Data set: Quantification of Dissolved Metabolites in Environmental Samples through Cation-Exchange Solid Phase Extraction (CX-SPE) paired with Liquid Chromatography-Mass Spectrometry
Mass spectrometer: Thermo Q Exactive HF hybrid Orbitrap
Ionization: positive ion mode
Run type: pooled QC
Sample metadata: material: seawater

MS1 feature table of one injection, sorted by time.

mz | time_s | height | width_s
154.087 | 72 | 2.2e4 | 18
657.255 | 72 | 1.8e4 | 9
137.082 | 73 | 1.8e4 | 7
163.087 | 73 | 1.7e4 | 6
431.014 | 74 | 6.1e4 | 72
371.328 | 75 | 1.9e4 | 7
147.056 | 75 | 1.8e4 | 12
85.040 | 75 | 1.8e4 | 6
503.125 | 76 | 6.2e4 | 73
461.139 | 76 | 4.0e4 | 67
112.062 | 76 | 3.6e4 | 19
155.087 | 76 | 2.9e4 | 47
120.056 | 76 | 2.8e4 | 12
369.135 | 76 | 2.3e4 | 32
114.111 | 76 | 2.0e4 | 18
95.050 | 76 | 1.9e4 | 13
401.349 | 76 | 1.8e4 | 9
189.114 | 77 | 3.7e4 | 87
401.248 | 77 | 3.7e4 | 84
371.093 | 77 | 3.1e4 | 85
550.710 | 77 | 2.7e4 | 14
107.071 | 77 | 2.6e4 | 38
148.112 | 77 | 2.5e4 | 16
153.077 | 77 | 2.1e4 | 14
177.114 | 77 | 2.1e4 | 22
167.045 | 77 | 2.0e4 | 25
186.197 | 77 | 1.9e4 | 5
154.134 | 77 | 1.8e4 | 8
288.145 | 77 | 1.7e4 | 8
318.301 | 78 | 2.4e4 | 12
108.045 | 78 | 2.2e4 | 14
151.033 | 78 | 2.0e4 | 11
211.933 | 78 | 1.9e4 | 5
145.097 | 79 | 2.5e4 | 13
106.066 | 79 | 2.3e4 | 17
151.012 | 79 | 2.2e4 | 21
392.192 | 79 | 2.1e4 | 16
314.018 | 79 | 1.7e4 | 5
153.066 | 80 | 2.1e4 | 12
152.118 | 80 | 1.9e4 | 13
